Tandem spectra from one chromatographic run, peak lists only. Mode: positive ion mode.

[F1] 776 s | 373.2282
| m/z | rel. int. |
|---|---|
| 81.069 | 9 |
| 95.084 | 18 |
| 107.081 | 9 |
| 109.109 | 6 |
| 121.101 | 10 |
| 133.102 | 12 |
| 135.108 | 7 |
| 175.151 | 9 |
| 187.144 | 6 |
| 209.131 | 20 |
| 213.159 | 10 |
| 218.115 | 12 |
| 227.200 | 7 |
| 269.218 | 7 |
| 275.171 | 8 |
| 292.200 | 82 |
| 293.185 | 56 |
| 302.184 | 100 |
| 348.256 | 9 |
| 358.247 | 11 |

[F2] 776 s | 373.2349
| m/z | rel. int. |
|---|---|
| 95.084 | 10 |
| 105.073 | 13 |
| 107.085 | 9 |
| 123.115 | 12 |
| 131.087 | 9 |
| 159.115 | 11 |
| 173.135 | 10 |
| 175.154 | 8 |
| 199.145 | 11 |
| 209.125 | 32 |
| 218.124 | 13 |
| 275.173 | 15 |
| 292.200 | 66 |
| 293.187 | 58 |
| 302.187 | 100 |
| 358.248 | 11 |

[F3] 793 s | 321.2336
| m/z | rel. int. |
|---|---|
| 67.054 | 28 |
| 69.068 | 53 |
| 79.053 | 32 |
| 81.070 | 69 |
| 83.086 | 37 |
| 93.071 | 57 |
| 95.085 | 100 |
| 105.070 | 39 |
| 107.086 | 53 |
| 109.102 | 46 |
| 119.085 | 43 |
| 121.100 | 52 |
| 123.082 | 29 |
| 123.116 | 52 |
| 131.085 | 36 |
| 133.102 | 41 |
| 145.100 | 37 |
| 147.117 | 40 |
| 149.132 | 31 |
| 159.117 | 32 |
| 173.134 | 24 |
| 175.149 | 23 |

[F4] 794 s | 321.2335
| m/z | rel. int. |
|---|---|
| 67.054 | 28 |
| 69.069 | 57 |
| 79.054 | 25 |
| 81.069 | 100 |
| 83.086 | 38 |
| 91.055 | 42 |
| 93.070 | 74 |
| 95.086 | 97 |
| 97.064 | 27 |
| 105.069 | 50 |
| 107.085 | 71 |
| 109.101 | 62 |
| 119.086 | 49 |
| 121.100 | 47 |
| 123.080 | 45 |
| 123.117 | 66 |
| 131.087 | 30 |
| 133.100 | 64 |
| 135.118 | 34 |
| 145.101 | 51 |
| 147.117 | 41 |
| 159.116 | 46 |

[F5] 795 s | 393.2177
| m/z | rel. int. |
|---|---|
| 67.057 | 14 |
| 83.047 | 13 |
| 95.047 | 55 |
| 95.086 | 18 |
| 119.083 | 20 |
| 133.099 | 45 |
| 175.146 | 27 |
| 191.141 | 56 |
| 192.153 | 10 |
| 201.124 | 35 |
| 202.134 | 12 |
| 219.138 | 59 |
| 220.139 | 10 |
| 237.144 | 12 |
| 245.151 | 18 |
| 251.168 | 20 |
| 255.158 | 29 |
| 297.167 | 66 |
| 298.175 | 15 |
| 315.188 | 13 |
| 376.257 | 100 |
| 377.262 | 23 |

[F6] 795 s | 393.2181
| m/z | rel. int. |
|---|---|
| 83.049 | 13 |
| 95.050 | 66 |
| 119.087 | 21 |
| 133.103 | 46 |
| 141.050 | 13 |
| 173.134 | 17 |
| 175.151 | 46 |
| 176.150 | 18 |
| 191.142 | 100 |
| 192.151 | 18 |
| 201.128 | 74 |
| 209.155 | 12 |
| 219.138 | 71 |
| 220.140 | 13 |
| 233.152 | 14 |
| 251.160 | 19 |
| 255.178 | 26 |
| 297.170 | 65 |
| 298.171 | 19 |
| 315.190 | 16 |
| 376.260 | 91 |
| 377.256 | 30 |

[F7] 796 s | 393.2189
| m/z | rel. int. |
|---|---|
| 83.049 | 14 |
| 95.049 | 61 |
| 119.087 | 38 |
| 123.122 | 16 |
| 133.100 | 45 |
| 141.054 | 15 |
| 173.131 | 21 |
| 175.145 | 53 |
| 191.142 | 100 |
| 192.147 | 27 |
| 201.129 | 75 |
| 202.129 | 16 |
| 203.153 | 16 |
| 219.140 | 91 |
| 220.142 | 16 |
| 237.149 | 13 |
| 251.161 | 27 |
| 255.161 | 27 |
| 297.173 | 85 |
| 298.176 | 14 |
| 376.257 | 99 |
| 377.259 | 21 |

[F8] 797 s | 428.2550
| m/z | rel. int. |
|---|---|
| 95.049 | 58 |
| 95.085 | 27 |
| 113.096 | 55 |
| 175.147 | 37 |
| 191.141 | 56 |
| 201.128 | 100 |
| 202.132 | 15 |
| 209.154 | 15 |
| 219.140 | 48 |
| 231.133 | 25 |
| 237.147 | 28 |
| 245.145 | 15 |
| 251.185 | 14 |
| 255.160 | 18 |
| 269.196 | 40 |
| 279.181 | 16 |
| 297.174 | 83 |
| 298.178 | 21 |
| 315.195 | 63 |
| 333.200 | 34 |
| 375.215 | 48 |
| 376.222 | 24 |

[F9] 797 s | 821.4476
| m/z | rel. int. |
|---|---|
| 113.096 | 45 |
| 175.149 | 11 |
| 201.128 | 16 |
| 237.146 | 11 |
| 297.171 | 36 |
| 298.178 | 11 |
| 309.171 | 21 |
| 315.190 | 23 |
| 316.206 | 7 |
| 323.192 | 11 |
| 333.207 | 20 |
| 333.261 | 7 |
| 357.211 | 17 |
| 357.239 | 14 |
| 375.214 | 100 |
| 375.352 | 7 |
| 376.221 | 28 |
| 376.286 | 9 |
| 393.222 | 55 |
| 394.230 | 18 |
| 411.242 | 11 |
| 412.278 | 7 |

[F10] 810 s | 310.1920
| m/z | rel. int. |
|---|---|
| 81.069 | 79 |
| 91.055 | 20 |
| 93.071 | 36 |
| 95.087 | 36 |
| 105.069 | 29 |
| 107.086 | 41 |
| 109.101 | 46 |
| 123.079 | 30 |
| 131.087 | 22 |
| 133.100 | 42 |
| 135.116 | 78 |
| 145.099 | 29 |
| 151.077 | 26 |
| 159.080 | 33 |
| 173.098 | 35 |
| 173.132 | 31 |
| 177.090 | 45 |
| 187.146 | 44 |
| 191.102 | 23 |
| 215.141 | 100 |
| 216.142 | 22 |
| 233.154 | 47 |

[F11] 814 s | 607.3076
| m/z | rel. int. |
|---|---|
| 255.135 | 100 |
| 256.135 | 18 |
| 273.137 | 5 |
| 315.159 | 41 |
| 316.157 | 7 |
| 427.344 | 4 |

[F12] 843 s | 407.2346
| m/z | rel. int. |
|---|---|
| 79.055 | 18 |
| 81.070 | 100 |
| 83.085 | 19 |
| 93.070 | 24 |
| 95.085 | 59 |
| 105.069 | 22 |
| 107.085 | 41 |
| 109.066 | 46 |
| 109.103 | 21 |
| 119.084 | 31 |
| 121.102 | 24 |
| 133.101 | 31 |
| 135.115 | 31 |
| 137.095 | 36 |
| 145.105 | 22 |
| 147.120 | 22 |
| 149.132 | 20 |
| 159.117 | 21 |
| 161.132 | 22 |
| 201.160 | 24 |
| 285.217 | 18 |
| 303.234 | 26 |

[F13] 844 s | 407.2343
| m/z | rel. int. |
|---|---|
| 81.069 | 100 |
| 93.070 | 20 |
| 95.085 | 57 |
| 105.070 | 19 |
| 107.086 | 42 |
| 109.064 | 50 |
| 109.101 | 27 |
| 119.085 | 24 |
| 121.101 | 35 |
| 123.119 | 21 |
| 133.101 | 25 |
| 135.117 | 27 |
| 137.095 | 32 |
| 147.116 | 23 |
| 159.117 | 20 |
| 161.132 | 33 |
| 175.147 | 17 |
| 179.142 | 19 |
| 187.148 | 17 |
| 201.164 | 26 |
| 267.211 | 20 |
| 303.233 | 31 |

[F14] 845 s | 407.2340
| m/z | rel. int. |
|---|---|
| 81.069 | 100 |
| 93.069 | 24 |
| 95.085 | 75 |
| 105.069 | 21 |
| 107.085 | 47 |
| 109.064 | 58 |
| 109.100 | 33 |
| 119.085 | 22 |
| 121.101 | 34 |
| 123.116 | 25 |
| 133.101 | 30 |
| 135.116 | 33 |
| 137.096 | 40 |
| 145.101 | 21 |
| 147.116 | 25 |
| 149.131 | 20 |
| 159.117 | 21 |
| 161.132 | 36 |
| 173.132 | 22 |
| 175.148 | 21 |
| 201.164 | 24 |
| 303.231 | 29 |

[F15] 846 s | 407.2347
| m/z | rel. int. |
|---|---|
| 81.069 | 100 |
| 93.070 | 23 |
| 95.085 | 60 |
| 105.070 | 19 |
| 107.086 | 39 |
| 109.065 | 53 |
| 109.101 | 31 |
| 119.085 | 20 |
| 121.101 | 28 |
| 123.080 | 19 |
| 123.117 | 25 |
| 133.101 | 31 |
| 135.117 | 29 |
| 137.096 | 41 |
| 147.116 | 23 |
| 149.132 | 20 |
| 159.116 | 22 |
| 161.132 | 33 |
| 175.148 | 19 |
| 201.163 | 25 |
| 267.209 | 22 |
| 303.231 | 31 |

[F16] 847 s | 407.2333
| m/z | rel. int. |
|---|---|
| 81.069 | 100 |
| 93.070 | 21 |
| 95.086 | 65 |
| 105.070 | 19 |
| 107.085 | 39 |
| 109.065 | 56 |
| 109.100 | 28 |
| 119.086 | 22 |
| 121.101 | 31 |
| 123.080 | 18 |
| 123.116 | 25 |
| 133.101 | 31 |
| 135.116 | 31 |
| 137.096 | 38 |
| 145.101 | 19 |
| 147.117 | 25 |
| 159.117 | 21 |
| 161.132 | 27 |
| 173.132 | 18 |
| 175.148 | 20 |
| 201.164 | 25 |
| 303.233 | 31 |

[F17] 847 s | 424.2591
| m/z | rel. int. |
|---|---|
| 81.068 | 92 |
| 95.085 | 47 |
| 107.085 | 32 |
| 109.066 | 79 |
| 109.100 | 28 |
| 121.099 | 32 |
| 123.115 | 49 |
| 133.099 | 37 |
| 135.116 | 42 |
| 137.096 | 52 |
| 147.116 | 26 |
| 149.130 | 24 |
| 161.133 | 38 |
| 173.133 | 29 |
| 175.146 | 26 |
| 179.143 | 24 |
| 201.163 | 46 |
| 257.229 | 24 |
| 267.212 | 41 |
| 285.222 | 35 |
| 303.231 | 100 |
| 304.231 | 30 |

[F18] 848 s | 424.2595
| m/z | rel. int. |
|---|---|
| 79.051 | 23 |
| 81.069 | 77 |
| 93.070 | 21 |
| 95.084 | 63 |
| 105.069 | 20 |
| 107.086 | 37 |
| 109.063 | 46 |
| 109.102 | 35 |
| 121.102 | 31 |
| 123.114 | 29 |
| 133.102 | 23 |
| 135.115 | 38 |
| 137.095 | 62 |
| 147.119 | 24 |
| 161.133 | 33 |
| 175.146 | 22 |
| 179.142 | 32 |
| 201.163 | 23 |
| 267.209 | 60 |
| 285.218 | 61 |
| 303.230 | 100 |
| 304.232 | 29 |

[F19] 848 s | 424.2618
| m/z | rel. int. |
|---|---|
| 81.070 | 70 |
| 95.085 | 42 |
| 107.085 | 43 |
| 109.063 | 48 |
| 109.101 | 34 |
| 121.100 | 41 |
| 123.078 | 22 |
| 123.116 | 33 |
| 133.099 | 30 |
| 135.115 | 46 |
| 137.095 | 38 |
| 145.101 | 23 |
| 149.134 | 24 |
| 161.133 | 29 |
| 173.133 | 20 |
| 179.140 | 25 |
| 187.149 | 29 |
| 201.160 | 38 |
| 227.178 | 21 |
| 267.213 | 28 |
| 285.219 | 41 |
| 303.231 | 100 |

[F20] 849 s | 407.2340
| m/z | rel. int. |
|---|---|
| 81.069 | 100 |
| 93.070 | 25 |
| 95.086 | 59 |
| 105.070 | 20 |
| 107.085 | 48 |
| 109.064 | 65 |
| 109.101 | 30 |
| 119.085 | 24 |
| 121.101 | 29 |
| 123.116 | 28 |
| 133.100 | 32 |
| 135.116 | 33 |
| 137.096 | 39 |
| 145.102 | 22 |
| 147.116 | 27 |
| 159.117 | 23 |
| 161.132 | 33 |
| 173.132 | 25 |
| 175.147 | 22 |
| 201.164 | 28 |
| 285.220 | 20 |
| 303.231 | 33 |

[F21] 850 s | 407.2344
| m/z | rel. int. |
|---|---|
| 81.070 | 100 |
| 93.069 | 24 |
| 95.086 | 63 |
| 105.070 | 20 |
| 107.085 | 48 |
| 109.065 | 57 |
| 109.101 | 31 |
| 119.085 | 21 |
| 121.102 | 31 |
| 123.116 | 23 |
| 133.101 | 33 |
| 135.117 | 30 |
| 137.096 | 40 |
| 145.101 | 20 |
| 147.116 | 28 |
| 149.132 | 21 |
| 159.117 | 23 |
| 161.132 | 32 |
| 175.147 | 21 |
| 201.164 | 27 |
| 267.210 | 22 |
| 303.231 | 35 |

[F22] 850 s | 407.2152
| m/z | rel. int. |
|---|---|
| 81.069 | 100 |
| 93.070 | 24 |
| 95.085 | 57 |
| 107.086 | 48 |
| 109.065 | 56 |
| 109.101 | 26 |
| 119.086 | 24 |
| 121.101 | 33 |
| 123.080 | 19 |
| 123.116 | 28 |
| 133.101 | 26 |
| 135.116 | 29 |
| 137.096 | 38 |
| 145.101 | 22 |
| 147.116 | 28 |
| 149.133 | 19 |
| 159.117 | 19 |
| 161.132 | 29 |
| 175.148 | 20 |
| 201.164 | 24 |
| 267.209 | 24 |
| 303.231 | 30 |

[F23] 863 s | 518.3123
| m/z | rel. int. |
|---|---|
| 86.104 | 8 |
| 104.107 | 57 |
| 105.106 | 9 |
| 124.992 | 6 |
| 125.052 | 5 |
| 184.072 | 100 |
| 185.076 | 10 |
| 457.542 | 6 |
| 500.325 | 6 |

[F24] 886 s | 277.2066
| m/z | rel. int. |
|---|---|
| 67.055 | 26 |
| 69.068 | 15 |
| 71.047 | 5 |
| 77.037 | 15 |
| 79.054 | 79 |
| 81.069 | 19 |
| 83.085 | 11 |
| 91.054 | 21 |
| 93.070 | 100 |
| 94.085 | 5 |
| 95.086 | 18 |
| 105.072 | 9 |
| 107.084 | 38 |
| 108.089 | 6 |
| 109.105 | 12 |
| 119.086 | 8 |
| 121.100 | 30 |
| 129.067 | 5 |
| 133.105 | 6 |
| 135.117 | 37 |
| 149.134 | 12 |
| 155.089 | 5 |

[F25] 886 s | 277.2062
| m/z | rel. int. |
|---|---|
| 67.055 | 27 |
| 69.071 | 13 |
| 77.045 | 4 |
| 79.053 | 54 |
| 80.058 | 9 |
| 81.070 | 16 |
| 83.090 | 5 |
| 91.052 | 18 |
| 93.069 | 100 |
| 94.074 | 9 |
| 95.087 | 14 |
| 97.104 | 4 |
| 105.072 | 5 |
| 107.085 | 47 |
| 108.091 | 5 |
| 109.102 | 9 |
| 119.085 | 14 |
| 121.102 | 28 |
| 123.118 | 4 |
| 133.100 | 11 |
| 135.115 | 23 |
| 149.132 | 5 |

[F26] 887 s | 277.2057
| m/z | rel. int. |
|---|---|
| 65.034 | 6 |
| 67.056 | 10 |
| 69.070 | 15 |
| 77.039 | 19 |
| 79.054 | 74 |
| 81.070 | 21 |
| 82.069 | 6 |
| 83.083 | 6 |
| 91.055 | 23 |
| 93.070 | 100 |
| 94.076 | 6 |
| 95.086 | 16 |
| 105.071 | 12 |
| 107.086 | 35 |
| 107.131 | 5 |
| 109.102 | 11 |
| 119.084 | 16 |
| 121.104 | 28 |
| 122.102 | 10 |
| 133.099 | 6 |
| 135.121 | 16 |
| 149.135 | 8 |

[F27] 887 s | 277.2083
| m/z | rel. int. |
|---|---|
| 67.054 | 32 |
| 69.068 | 11 |
| 77.037 | 7 |
| 79.055 | 60 |
| 80.057 | 8 |
| 81.069 | 30 |
| 83.086 | 10 |
| 91.055 | 30 |
| 93.070 | 100 |
| 94.078 | 7 |
| 95.085 | 35 |
| 97.068 | 7 |
| 105.068 | 7 |
| 107.086 | 40 |
| 109.099 | 19 |
| 119.087 | 7 |
| 121.101 | 49 |
| 122.106 | 8 |
| 133.100 | 23 |
| 135.117 | 30 |
| 147.119 | 12 |
| 149.135 | 7 |

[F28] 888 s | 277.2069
| m/z | rel. int. |
|---|---|
| 67.053 | 17 |
| 69.070 | 12 |
| 77.037 | 12 |
| 79.054 | 54 |
| 81.068 | 15 |
| 91.053 | 30 |
| 92.055 | 7 |
| 93.069 | 100 |
| 94.069 | 6 |
| 95.084 | 17 |
| 105.070 | 12 |
| 107.086 | 31 |
| 108.086 | 5 |
| 109.100 | 9 |
| 119.085 | 9 |
| 121.101 | 40 |
| 123.126 | 4 |
| 133.100 | 11 |
| 135.118 | 22 |
| 136.125 | 8 |
| 145.171 | 4 |
| 149.133 | 8 |

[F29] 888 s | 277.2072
| m/z | rel. int. |
|---|---|
| 67.054 | 16 |
| 69.072 | 11 |
| 77.040 | 12 |
| 79.054 | 78 |
| 81.068 | 25 |
| 83.087 | 8 |
| 91.054 | 29 |
| 93.070 | 100 |
| 94.073 | 18 |
| 95.085 | 24 |
| 97.104 | 11 |
| 105.068 | 18 |
| 107.085 | 42 |
| 109.104 | 10 |
| 111.081 | 7 |
| 119.083 | 11 |
| 121.060 | 6 |
| 121.100 | 35 |
| 131.084 | 7 |
| 135.116 | 31 |
| 145.109 | 8 |
| 149.132 | 10 |

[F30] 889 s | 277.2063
| m/z | rel. int. |
|---|---|
| 65.040 | 7 |
| 67.053 | 15 |
| 69.070 | 11 |
| 77.038 | 11 |
| 79.054 | 79 |
| 80.058 | 6 |
| 81.070 | 35 |
| 83.088 | 9 |
| 91.054 | 17 |
| 93.070 | 100 |
| 94.073 | 12 |
| 95.084 | 24 |
| 97.101 | 8 |
| 105.069 | 24 |
| 107.084 | 41 |
| 109.099 | 9 |
| 119.087 | 15 |
| 121.100 | 44 |
| 123.081 | 6 |
| 133.100 | 12 |
| 135.117 | 28 |
| 149.137 | 11 |

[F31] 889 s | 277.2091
| m/z | rel. int. |
|---|---|
| 67.051 | 28 |
| 69.069 | 9 |
| 77.038 | 16 |
| 79.054 | 74 |
| 81.069 | 37 |
| 83.083 | 10 |
| 91.054 | 31 |
| 93.070 | 100 |
| 95.086 | 11 |
| 105.067 | 9 |
| 107.085 | 41 |
| 109.103 | 12 |
| 121.103 | 25 |
| 123.078 | 6 |
| 123.116 | 8 |
| 131.111 | 6 |
| 133.099 | 8 |
| 134.124 | 8 |
| 135.117 | 38 |
| 136.119 | 8 |
| 149.128 | 8 |
| 161.130 | 7 |

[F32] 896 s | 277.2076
| m/z | rel. int. |
|---|---|
| 67.053 | 20 |
| 69.069 | 5 |
| 77.037 | 22 |
| 79.054 | 56 |
| 81.069 | 34 |
| 83.087 | 7 |
| 91.056 | 30 |
| 92.058 | 6 |
| 93.069 | 100 |
| 95.084 | 19 |
| 105.068 | 11 |
| 107.087 | 43 |
| 108.087 | 8 |
| 109.103 | 6 |
| 121.101 | 17 |
| 122.103 | 6 |
| 123.119 | 7 |
| 133.097 | 7 |
| 135.116 | 22 |
| 136.120 | 6 |
| 143.080 | 6 |
| 149.130 | 6 |

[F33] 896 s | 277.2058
| m/z | rel. int. |
|---|---|
| 67.053 | 16 |
| 69.069 | 14 |
| 77.039 | 9 |
| 79.054 | 60 |
| 80.059 | 5 |
| 81.068 | 24 |
| 83.084 | 5 |
| 91.053 | 26 |
| 93.070 | 100 |
| 94.076 | 7 |
| 95.084 | 16 |
| 97.100 | 4 |
| 105.069 | 8 |
| 107.085 | 34 |
| 109.102 | 5 |
| 119.081 | 7 |
| 121.101 | 24 |
| 122.099 | 6 |
| 131.083 | 9 |
| 133.105 | 4 |
| 135.118 | 22 |
| 149.136 | 7 |

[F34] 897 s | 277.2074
| m/z | rel. int. |
|---|---|
| 67.054 | 13 |
| 69.067 | 13 |
| 77.039 | 20 |
| 79.054 | 68 |
| 80.058 | 10 |
| 81.070 | 31 |
| 83.085 | 8 |
| 91.054 | 28 |
| 93.070 | 100 |
| 94.074 | 12 |
| 95.086 | 30 |
| 97.070 | 5 |
| 105.043 | 7 |
| 105.071 | 10 |
| 107.084 | 54 |
| 109.107 | 13 |
| 117.069 | 6 |
| 119.085 | 7 |
| 121.103 | 30 |
| 133.100 | 11 |
| 135.115 | 21 |
| 149.129 | 9 |

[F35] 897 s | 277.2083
| m/z | rel. int. |
|---|---|
| 67.053 | 27 |
| 69.071 | 10 |
| 77.038 | 12 |
| 79.054 | 61 |
| 80.055 | 7 |
| 81.028 | 5 |
| 81.071 | 34 |
| 83.086 | 6 |
| 91.055 | 24 |
| 93.070 | 100 |
| 94.074 | 12 |
| 95.088 | 20 |
| 105.069 | 18 |
| 107.085 | 40 |
| 109.100 | 14 |
| 119.084 | 10 |
| 121.102 | 23 |
| 133.100 | 11 |
| 135.115 | 30 |
| 136.115 | 7 |
| 149.131 | 7 |

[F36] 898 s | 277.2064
| m/z | rel. int. |
|---|---|
| 67.055 | 22 |
| 68.071 | 5 |
| 69.068 | 13 |
| 77.038 | 13 |
| 79.054 | 90 |
| 81.069 | 36 |
| 83.088 | 8 |
| 91.054 | 29 |
| 93.070 | 100 |
| 94.071 | 13 |
| 95.086 | 26 |
| 97.097 | 6 |
| 105.071 | 20 |
| 107.084 | 45 |
| 109.098 | 5 |
| 119.086 | 10 |
| 121.100 | 39 |
| 122.101 | 5 |
| 133.100 | 7 |
| 135.116 | 35 |
| 149.127 | 8 |
| 189.140 | 5 |

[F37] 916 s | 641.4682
| m/z | rel. int. |
|---|---|
| 81.070 | 6 |
| 95.085 | 4 |
| 109.101 | 6 |
| 121.102 | 6 |
| 123.117 | 6 |
| 147.117 | 14 |
| 159.117 | 5 |
| 161.132 | 8 |
| 193.121 | 4 |
| 201.165 | 7 |
| 207.140 | 4 |
| 221.153 | 3 |
| 247.168 | 8 |
| 257.226 | 80 |
| 258.233 | 15 |
| 259.235 | 4 |
| 275.240 | 8 |
| 285.222 | 13 |
| 286.219 | 4 |
| 303.232 | 100 |
| 304.234 | 24 |
| 305.240 | 4 |

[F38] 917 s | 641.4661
| m/z | rel. int. |
|---|---|
| 81.069 | 5 |
| 95.086 | 3 |
| 109.101 | 5 |
| 119.086 | 3 |
| 121.101 | 7 |
| 123.117 | 3 |
| 147.116 | 8 |
| 149.133 | 4 |
| 159.119 | 3 |
| 161.133 | 5 |
| 187.149 | 3 |
| 201.162 | 7 |
| 233.154 | 3 |
| 247.169 | 6 |
| 257.226 | 66 |
| 258.231 | 13 |
| 275.238 | 4 |
| 285.222 | 10 |
| 286.224 | 3 |
| 303.231 | 100 |
| 304.237 | 21 |
| 305.238 | 3 |

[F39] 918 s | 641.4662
| m/z | rel. int. |
|---|---|
| 81.069 | 6 |
| 95.085 | 4 |
| 107.085 | 3 |
| 109.100 | 5 |
| 121.101 | 6 |
| 123.116 | 4 |
| 147.116 | 10 |
| 149.133 | 4 |
| 153.092 | 3 |
| 159.117 | 4 |
| 161.132 | 7 |
| 175.147 | 3 |
| 201.163 | 6 |
| 233.155 | 3 |
| 247.169 | 6 |
| 257.226 | 70 |
| 258.229 | 11 |
| 275.239 | 4 |
| 285.220 | 13 |
| 286.224 | 3 |
| 303.232 | 100 |
| 304.237 | 20 |

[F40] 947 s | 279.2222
| m/z | rel. int. |
|---|---|
| 67.054 | 65 |
| 69.071 | 6 |
| 71.044 | 7 |
| 79.054 | 15 |
| 81.070 | 100 |
| 82.071 | 8 |
| 93.070 | 19 |
| 95.085 | 65 |
| 105.071 | 6 |
| 107.083 | 5 |
| 109.100 | 16 |
| 119.089 | 6 |
| 121.111 | 6 |
| 123.118 | 6 |
| 131.083 | 6 |
| 131.112 | 5 |
| 135.114 | 12 |
| 159.108 | 6 |

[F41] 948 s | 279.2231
| m/z | rel. int. |
|---|---|
| 67.054 | 84 |
| 69.073 | 13 |
| 71.049 | 6 |
| 79.053 | 16 |
| 81.069 | 100 |
| 82.073 | 8 |
| 83.084 | 12 |
| 93.068 | 20 |
| 95.087 | 72 |
| 96.087 | 6 |
| 97.061 | 6 |
| 105.084 | 5 |
| 107.086 | 11 |
| 109.102 | 33 |
| 121.098 | 6 |
| 123.118 | 8 |
| 131.083 | 10 |
| 135.112 | 8 |
| 137.124 | 5 |
| 149.133 | 6 |
| 161.130 | 7 |
| 173.128 | 8 |

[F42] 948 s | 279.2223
| m/z | rel. int. |
|---|---|
| 65.037 | 8 |
| 67.054 | 73 |
| 68.050 | 4 |
| 69.069 | 6 |
| 79.054 | 13 |
| 81.069 | 100 |
| 82.072 | 5 |
| 83.047 | 4 |
| 83.085 | 8 |
| 91.052 | 6 |
| 93.070 | 6 |
| 95.085 | 83 |
| 96.089 | 6 |
| 105.068 | 7 |
| 107.084 | 6 |
| 109.100 | 21 |
| 121.102 | 5 |
| 123.085 | 7 |
| 123.114 | 16 |
| 135.109 | 8 |
| 149.094 | 6 |
| 173.124 | 5 |

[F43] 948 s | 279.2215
| m/z | rel. int. |
|---|---|
| 67.055 | 90 |
| 68.058 | 7 |
| 69.071 | 7 |
| 79.055 | 14 |
| 81.069 | 100 |
| 82.071 | 11 |
| 85.066 | 6 |
| 93.070 | 14 |
| 95.085 | 79 |
| 96.092 | 6 |
| 107.085 | 11 |
| 108.095 | 6 |
| 109.103 | 27 |
| 121.099 | 9 |
| 123.117 | 8 |
| 131.085 | 8 |
| 135.091 | 6 |
| 135.115 | 20 |
| 137.144 | 5 |
| 149.134 | 6 |
| 164.163 | 5 |
| 191.143 | 6 |

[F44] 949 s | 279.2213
| m/z | rel. int. |
|---|---|
| 65.037 | 6 |
| 67.054 | 78 |
| 68.059 | 4 |
| 69.069 | 10 |
| 69.090 | 4 |
| 79.053 | 17 |
| 81.069 | 94 |
| 82.073 | 4 |
| 83.085 | 4 |
| 91.054 | 5 |
| 93.069 | 8 |
| 95.045 | 4 |
| 95.085 | 100 |
| 96.087 | 8 |
| 105.065 | 5 |
| 107.084 | 12 |
| 109.064 | 4 |
| 109.099 | 22 |
| 123.114 | 6 |
| 131.087 | 4 |
| 164.176 | 4 |

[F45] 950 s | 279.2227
| m/z | rel. int. |
|---|---|
| 67.053 | 72 |
| 68.061 | 6 |
| 71.050 | 6 |
| 79.056 | 8 |
| 81.069 | 100 |
| 82.075 | 6 |
| 83.084 | 5 |
| 91.052 | 4 |
| 93.068 | 13 |
| 95.085 | 70 |
| 96.088 | 6 |
| 107.084 | 7 |
| 109.100 | 22 |
| 110.119 | 4 |
| 121.103 | 8 |
| 123.119 | 6 |
| 127.076 | 7 |
| 131.086 | 5 |
| 135.121 | 6 |
| 147.113 | 4 |
| 149.127 | 6 |

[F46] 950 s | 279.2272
| m/z | rel. int. |
|---|---|
| 65.040 | 5 |
| 67.054 | 82 |
| 68.058 | 4 |
| 69.067 | 12 |
| 79.054 | 7 |
| 81.069 | 100 |
| 85.064 | 5 |
| 91.059 | 9 |
| 93.070 | 26 |
| 95.085 | 69 |
| 105.067 | 7 |
| 107.086 | 9 |
| 109.103 | 24 |
| 110.108 | 5 |
| 117.068 | 5 |
| 119.090 | 4 |
| 121.104 | 6 |
| 123.116 | 11 |
| 131.095 | 7 |
| 149.129 | 6 |
| 161.126 | 5 |
| 173.131 | 6 |

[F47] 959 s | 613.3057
| m/z | rel. int. |
|---|---|
| 103.054 | 7 |
| 109.104 | 9 |
| 131.049 | 100 |
| 132.055 | 12 |
| 147.113 | 6 |
| 151.077 | 6 |
| 160.116 | 5 |
| 163.040 | 30 |
| 164.041 | 8 |
| 171.122 | 5 |
| 187.147 | 6 |
| 189.161 | 8 |
| 201.165 | 14 |
| 229.162 | 7 |
| 243.201 | 13 |
| 257.224 | 39 |
| 258.228 | 8 |
| 285.223 | 26 |
| 286.228 | 13 |
| 293.077 | 8 |
| 311.093 | 31 |
| 447.237 | 6 |

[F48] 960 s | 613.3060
| m/z | rel. int. |
|---|---|
| 95.082 | 9 |
| 119.086 | 7 |
| 131.048 | 100 |
| 131.088 | 13 |
| 133.100 | 7 |
| 147.113 | 12 |
| 163.038 | 45 |
| 163.148 | 8 |
| 173.129 | 9 |
| 187.144 | 6 |
| 201.160 | 16 |
| 229.155 | 7 |
| 243.203 | 11 |
| 257.224 | 36 |
| 258.234 | 11 |
| 285.223 | 33 |
| 286.230 | 8 |
| 293.077 | 8 |
| 311.089 | 36 |
| 312.092 | 9 |
| 447.271 | 7 |
| 465.263 | 7 |

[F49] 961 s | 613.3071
| m/z | rel. int. |
|---|---|
| 109.100 | 8 |
| 119.081 | 7 |
| 131.049 | 100 |
| 132.051 | 12 |
| 135.041 | 12 |
| 135.117 | 10 |
| 149.060 | 8 |
| 149.134 | 8 |
| 159.114 | 9 |
| 161.134 | 11 |
| 163.039 | 44 |
| 201.166 | 15 |
| 243.205 | 8 |
| 257.225 | 33 |
| 258.232 | 8 |
| 267.220 | 9 |
| 285.218 | 51 |
| 286.228 | 10 |
| 293.079 | 13 |
| 311.094 | 37 |
| 447.241 | 8 |
| 595.338 | 8 |

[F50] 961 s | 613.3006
| m/z | rel. int. |
|---|---|
| 121.099 | 8 |
| 131.049 | 100 |
| 132.052 | 16 |
| 135.042 | 9 |
| 145.097 | 12 |
| 163.038 | 48 |
| 163.145 | 5 |
| 164.039 | 5 |
| 175.142 | 5 |
| 181.052 | 7 |
| 187.144 | 5 |
| 201.167 | 11 |
| 257.224 | 29 |
| 258.232 | 11 |
| 267.210 | 9 |
| 285.218 | 31 |
| 286.227 | 6 |
| 293.078 | 6 |
| 311.087 | 22 |
| 312.097 | 13 |
| 447.250 | 6 |
| 465.259 | 5 |

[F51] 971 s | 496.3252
| m/z | rel. int. |
|---|---|
| 104.106 | 64 |
| 184.073 | 100 |
| 185.083 | 9 |
| 263.138 | 6 |
| 285.062 | 6 |
| 478.323 | 8 |

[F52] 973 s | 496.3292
| m/z | rel. int. |
|---|---|
| 83.048 | 5 |
| 104.107 | 79 |
| 184.073 | 100 |
| 185.071 | 9 |
| 227.112 | 6 |
| 478.326 | 7 |

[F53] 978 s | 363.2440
| m/z | rel. int. |
|---|---|
| 69.068 | 22 |
| 79.054 | 27 |
| 81.068 | 100 |
| 93.071 | 29 |
| 95.085 | 48 |
| 107.085 | 44 |
| 109.063 | 64 |
| 109.102 | 28 |
| 119.085 | 33 |
| 121.101 | 23 |
| 123.117 | 28 |
| 133.098 | 34 |
| 135.117 | 24 |
| 137.098 | 20 |
| 145.099 | 20 |
| 147.116 | 28 |
| 159.113 | 33 |
| 161.132 | 29 |
| 175.147 | 31 |
| 201.162 | 23 |
| 267.207 | 23 |
| 303.232 | 20 |

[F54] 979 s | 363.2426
| m/z | rel. int. |
|---|---|
| 69.068 | 14 |
| 81.069 | 100 |
| 83.084 | 14 |
| 93.071 | 17 |
| 95.086 | 64 |
| 105.068 | 16 |
| 107.084 | 41 |
| 109.064 | 40 |
| 109.102 | 24 |
| 119.086 | 21 |
| 121.100 | 25 |
| 123.118 | 20 |
| 131.082 | 18 |
| 133.101 | 25 |
| 135.116 | 21 |
| 137.097 | 32 |
| 145.099 | 23 |
| 147.117 | 28 |
| 157.104 | 15 |
| 159.116 | 18 |
| 173.131 | 22 |
| 201.161 | 16 |

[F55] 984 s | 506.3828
| m/z | rel. int. |
|---|---|
| 504.371 | 100 |

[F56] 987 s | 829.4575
| m/z | rel. int. |
|---|---|
| 107.088 | 7 |
| 147.114 | 5 |
| 161.129 | 6 |
| 227.187 | 4 |
| 267.216 | 7 |
| 268.212 | 4 |
| 283.202 | 6 |
| 285.220 | 8 |
| 301.214 | 13 |
| 303.231 | 100 |
| 304.232 | 18 |
| 305.230 | 6 |
| 319.229 | 6 |
| 406.228 | 7 |
| 491.227 | 7 |

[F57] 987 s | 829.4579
| m/z | rel. int. |
|---|---|
| 135.116 | 4 |
| 151.115 | 3 |
| 175.145 | 3 |
| 201.157 | 4 |
| 259.211 | 3 |
| 267.210 | 9 |
| 285.225 | 12 |
| 286.220 | 7 |
| 301.214 | 6 |
| 302.221 | 5 |
| 303.230 | 100 |
| 304.234 | 20 |
| 305.237 | 4 |
| 319.230 | 4 |
| 405.222 | 4 |
| 491.224 | 7 |
| 509.229 | 3 |

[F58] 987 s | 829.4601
| m/z | rel. int. |
|---|---|
| 123.107 | 4 |
| 161.132 | 4 |
| 185.109 | 3 |
| 221.161 | 4 |
| 257.218 | 4 |
| 259.207 | 3 |
| 267.210 | 12 |
| 268.224 | 3 |
| 275.239 | 4 |
| 285.219 | 9 |
| 301.213 | 12 |
| 301.258 | 5 |
| 303.230 | 100 |
| 304.231 | 36 |
| 304.373 | 3 |
| 319.224 | 4 |
| 405.215 | 15 |
| 406.219 | 4 |
| 491.232 | 5 |
| 529.330 | 3 |

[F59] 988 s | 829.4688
| m/z | rel. int. |
|---|---|
| 96.085 | 4 |
| 99.080 | 3 |
| 133.098 | 6 |
| 147.120 | 4 |
| 151.110 | 3 |
| 171.108 | 3 |
| 207.131 | 3 |
| 211.154 | 4 |
| 215.217 | 3 |
| 227.173 | 5 |
| 259.220 | 4 |
| 267.208 | 7 |
| 285.220 | 18 |
| 301.213 | 11 |
| 302.284 | 3 |
| 303.232 | 100 |
| 304.234 | 23 |
| 305.268 | 3 |
| 319.222 | 4 |
| 405.224 | 5 |
| 491.218 | 11 |
| 509.222 | 3 |

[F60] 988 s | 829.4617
| m/z | rel. int. |
|---|---|
| 121.099 | 5 |
| 125.115 | 3 |
| 135.117 | 3 |
| 199.173 | 3 |
| 227.181 | 8 |
| 257.226 | 5 |
| 267.212 | 9 |
| 275.240 | 3 |
| 283.229 | 3 |
| 285.221 | 20 |
| 286.226 | 5 |
| 301.212 | 14 |
| 302.220 | 5 |
| 303.232 | 100 |
| 304.232 | 26 |
| 387.205 | 3 |
| 405.220 | 9 |
| 406.204 | 3 |
| 444.850 | 3 |
| 491.215 | 7 |
| 580.340 | 3 |
| 640.046 | 3 |

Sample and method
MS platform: micrOTOF-Q II
Run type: pooled QC
Project: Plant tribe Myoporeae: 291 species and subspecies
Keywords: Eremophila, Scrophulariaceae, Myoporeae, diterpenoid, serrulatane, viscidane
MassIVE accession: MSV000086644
